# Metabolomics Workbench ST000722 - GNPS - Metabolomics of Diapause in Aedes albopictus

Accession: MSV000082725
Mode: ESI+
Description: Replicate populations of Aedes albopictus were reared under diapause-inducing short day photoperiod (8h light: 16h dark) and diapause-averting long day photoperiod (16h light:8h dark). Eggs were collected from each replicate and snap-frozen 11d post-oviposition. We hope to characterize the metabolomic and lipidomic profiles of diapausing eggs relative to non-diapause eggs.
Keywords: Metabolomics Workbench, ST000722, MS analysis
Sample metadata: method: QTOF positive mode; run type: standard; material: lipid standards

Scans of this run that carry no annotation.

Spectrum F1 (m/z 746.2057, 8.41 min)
281.0485 4
281.0601 3
283.0471 8
356.0732 5
430.0814 8
431.0862 9
504.1193 7
505.0998 5
505.1161 4
746.2062 100

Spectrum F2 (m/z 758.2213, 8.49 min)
147.0655 7
207.0321 6
221.0845 14
281.0512 44
341.0186 24
355.0706 22
415.0374 21
429.0891 35
503.1077 47
758.2214 100

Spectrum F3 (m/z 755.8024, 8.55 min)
365.1309 30
453.3524 38
468.3814 18
482.3900 100
565.5212 17
566.5179 17
566.5403 14
580.5502 17
697.5773 16
738.5994 23

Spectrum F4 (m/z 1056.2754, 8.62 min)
266.9985 1
281.0513 3
341.0178 4
355.0702 13
371.1015 19
429.0882 9
445.1203 13
503.1079 2
519.1393 3
1056.2764 100

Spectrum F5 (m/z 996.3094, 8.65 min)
266.9991 1
281.0501 3
341.0161 4
355.0690 12
371.1010 18
429.0883 7
445.1223 13
503.1090 2
519.1378 3
996.3087 100

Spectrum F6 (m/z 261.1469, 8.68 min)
98.9782 100
99.9774 63
140.0048 74
141.0095 15
158.9992 63
159.0285 16
160.0482 48
200.0590 18

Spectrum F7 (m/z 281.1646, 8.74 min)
65.0395 4
121.0328 7
122.0335 5
149.0233 59
150.0279 77
151.0281 100
205.0860 11
206.0901 8
207.0909 22
281.1687 36

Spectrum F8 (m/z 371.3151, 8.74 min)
59.0626 79
88.1138 31
101.0621 25
129.0534 100
166.9494 29
259.1846 38
266.9909 36
268.9826 50
285.1621 16
355.0656 54

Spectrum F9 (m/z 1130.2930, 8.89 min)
266.9989 1
281.0511 3
341.0183 4
355.0706 12
371.1016 18
429.0890 9
445.1203 14
503.1073 2
519.1396 3
1130.2965 100

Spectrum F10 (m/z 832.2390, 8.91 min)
221.0846 11
266.9991 4
281.0520 19
341.0188 8
355.0704 47
415.0379 8
429.0895 12
503.1082 12
577.1265 6
832.2397 100

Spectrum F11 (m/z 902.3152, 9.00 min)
86.0733 2
88.1121 20
528.5257 2
824.5275 2
842.1367 1
842.4521 1
842.7615 2
885.3375 3
886.2448 3
902.3172 100

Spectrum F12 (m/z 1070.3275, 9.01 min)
281.0547 8
355.0692 18
371.1031 19
429.0905 12
445.1186 17
519.1277 4
663.4412 8
663.4714 8
680.4950 5
1070.3258 100

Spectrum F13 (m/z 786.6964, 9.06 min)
88.1131 9
207.9978 4
579.5303 3
685.4169 2
699.4911 1
699.5737 1
699.6072 2
783.9969 1
784.2448 1
786.6968 100

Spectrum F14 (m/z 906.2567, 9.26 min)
221.0850 10
281.0521 12
295.1036 4
341.0187 13
355.0708 30
415.0371 4
429.0889 42
503.1081 6
889.2329 5
906.2575 100

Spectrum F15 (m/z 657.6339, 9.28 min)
309.0410 5
310.0369 4
359.3489 12
439.3679 4
440.3754 5
550.2750 3
592.3826 9
622.4039 7
639.6198 100
657.6420 3

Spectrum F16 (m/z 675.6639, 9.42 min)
360.3521 15
640.6266 100
675.6608 13

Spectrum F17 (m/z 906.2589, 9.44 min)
221.0842 3
281.0509 4
295.1039 1
341.0177 5
355.0681 13
415.0414 1
429.0894 18
503.1047 2
889.2433 1
906.2595 100

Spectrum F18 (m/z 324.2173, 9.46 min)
86.0996 8
149.0254 82
279.1537 32
324.2139 100

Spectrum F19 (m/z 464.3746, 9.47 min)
74.0983 63
207.0302 6
281.0485 4
341.0172 12
342.0159 5
343.0119 18
431.0787 14
447.1169 29
447.1472 3
464.3691 100

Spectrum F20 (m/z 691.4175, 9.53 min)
301.1414 31
413.2665 100
691.4200 27

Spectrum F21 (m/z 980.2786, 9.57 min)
221.0840 11
281.0507 20
295.1031 6
341.0178 11
355.0696 23
415.0364 8
429.0880 32
503.1066 31
963.2529 9
980.2770 100

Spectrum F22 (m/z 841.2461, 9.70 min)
223.0644 12
266.9986 10
281.0507 27
297.0845 12
341.0188 18
355.0706 64
371.1021 60
429.0897 30
445.1191 29
841.2458 100

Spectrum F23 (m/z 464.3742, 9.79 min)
74.0980 58
223.0649 9
341.0243 8
343.0118 18
429.0915 11
431.0871 11
447.1160 24
447.3527 5
447.4061 3
464.3726 100

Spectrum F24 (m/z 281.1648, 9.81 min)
121.0289 6
122.0314 7
123.0351 3
149.0234 51
150.0270 75
151.0281 100
205.0763 5
206.0852 10
207.0922 30
281.1620 24

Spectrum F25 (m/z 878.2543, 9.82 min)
223.0636 12
266.9956 13
281.0509 32
297.0832 14
341.0148 26
355.0694 77
371.1019 79
429.0909 35
445.1176 34
878.2495 100

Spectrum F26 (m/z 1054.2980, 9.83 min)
221.0835 10
281.0508 14
295.1028 5
341.0175 6
355.0693 27
429.0882 21
503.1064 20
577.1260 7
1037.2714 10
1054.2952 100

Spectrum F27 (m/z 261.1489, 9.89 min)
98.9756 100
99.9774 16
142.0401 19
159.0326 30
160.0356 35
201.0108 22
201.0656 33
219.0785 26
226.1862 21
242.9703 17

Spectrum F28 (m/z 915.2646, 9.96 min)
266.9983 10
281.0500 27
297.0821 9
341.0174 21
355.0697 71
371.1005 67
429.0864 37
445.1176 36
503.1064 10
915.2598 100

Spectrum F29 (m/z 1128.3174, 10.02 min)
221.0845 7
281.0516 9
295.1038 4
341.0183 5
355.0703 19
429.0887 22
503.1081 10
577.1255 4
1111.2902 9
1128.3151 100

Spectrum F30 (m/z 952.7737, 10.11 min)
281.0513 11
341.0178 10
355.0691 31
356.0706 8
371.1013 34
372.1031 9
429.0882 17
445.1182 15
845.5500 8
952.7665 100

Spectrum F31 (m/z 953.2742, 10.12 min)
281.0504 13
341.0190 11
355.0703 40
356.0698 12
371.1013 38
372.1030 12
429.0890 18
445.1201 20
446.1179 7
953.2746 100

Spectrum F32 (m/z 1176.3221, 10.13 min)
281.0506 4
341.0163 4
355.0703 12
356.0730 4
371.1003 17
372.1003 5
429.0902 8
445.1177 10
446.1229 3
1176.3141 100

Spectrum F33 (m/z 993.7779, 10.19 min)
355.0704 10
356.0713 7
357.0682 8
371.1018 10
372.1026 7
373.1008 9
374.1009 4
431.0876 5
447.1196 5
993.7717 100

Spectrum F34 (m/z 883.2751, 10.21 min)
577.8148 2
578.8160 19
579.8215 19
580.8275 12
581.8350 5
610.8693 10
611.8793 9
612.8855 6
613.8947 3
883.2779 100

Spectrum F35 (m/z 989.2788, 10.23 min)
266.9978 6
281.0508 16
297.0832 6
341.0188 15
355.0697 50
371.1015 54
429.0892 29
445.1205 28
503.1070 7
989.2842 100

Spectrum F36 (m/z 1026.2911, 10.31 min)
281.0514 10
297.0828 4
341.0179 9
355.0701 34
371.1013 40
429.0890 20
445.1200 22
503.1075 6
519.1387 4
1026.2889 100

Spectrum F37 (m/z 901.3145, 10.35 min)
595.8517 2
596.8582 31
597.8643 17
598.8673 1
611.8853 1
612.8868 17
613.8928 8
901.3183 100

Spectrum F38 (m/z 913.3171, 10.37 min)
607.8497 2
608.8593 24
609.8665 25
610.8738 19
611.8759 14
612.8862 10
613.8906 4
913.3218 100

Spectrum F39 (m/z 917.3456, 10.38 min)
611.8796 14
612.8847 81
613.8914 60
614.8957 9
914.4210 2
917.3450 100

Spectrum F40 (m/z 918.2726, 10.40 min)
611.9327 3
612.8845 29
613.8898 100
614.8976 29
615.8952 2
915.4244 3

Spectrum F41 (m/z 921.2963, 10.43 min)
611.8781 1
612.8843 1
613.8907 2
614.8943 7
615.8970 12
616.9001 10
632.8544 1
633.8591 1
918.3630 1
921.2988 100

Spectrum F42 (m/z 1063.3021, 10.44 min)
355.0705 23
371.1021 22
429.0852 14
445.1217 13
920.2869 9
921.2949 8
923.2947 16
1003.2612 13
1003.2967 7
1063.2960 100

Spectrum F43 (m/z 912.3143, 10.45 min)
606.8441 2
607.8529 21
608.8596 26
609.8657 23
610.8706 17
611.8787 12
612.8848 7
613.8901 3
912.3130 100

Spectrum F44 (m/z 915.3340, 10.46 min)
609.8664 5
610.8722 43
611.8790 45
612.8849 30
613.8910 12
614.8940 2
912.4131 1
915.3313 100

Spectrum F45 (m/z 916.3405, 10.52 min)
610.8727 4
611.8792 41
612.8857 38
613.8906 15
614.8947 2
916.3392 100

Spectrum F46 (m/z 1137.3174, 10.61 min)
266.9988 4
281.0514 11
341.0196 10
355.0710 33
371.1018 34
429.0902 19
445.1210 21
503.1096 7
519.1407 4
1137.3212 100

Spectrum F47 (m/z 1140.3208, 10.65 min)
355.0681 11
356.0724 7
357.0659 6
371.1028 12
372.0992 8
373.0962 5
429.0880 7
445.1230 6
446.1195 5
1140.3196 100

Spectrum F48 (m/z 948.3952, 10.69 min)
610.8756 1
611.8800 8
612.8862 8
613.8939 3
642.9232 2
643.9363 17
644.9435 15
645.9477 5
646.9498 1
948.3935 100

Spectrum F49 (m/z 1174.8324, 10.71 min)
281.0520 8
341.0185 7
355.0696 23
356.0709 6
371.1027 24
372.1034 4
429.0872 14
445.1198 14
503.1088 4
1174.8333 100

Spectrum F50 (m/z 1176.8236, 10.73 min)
281.0480 4
355.0699 10
356.0703 5
371.1015 10
372.0996 5
373.1002 4
429.0872 6
430.0937 4
445.1206 6
1176.8340 100

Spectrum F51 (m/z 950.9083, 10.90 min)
100.1137 1
102.0920 1
102.1281 20
579.5334 3
947.9011 1
950.9020 100

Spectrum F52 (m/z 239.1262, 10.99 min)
59.0510 28
59.0691 10
84.0822 9
102.1312 23
105.0370 46
128.0367 11
163.0728 100
169.0969 13
197.0891 18
197.1113 14
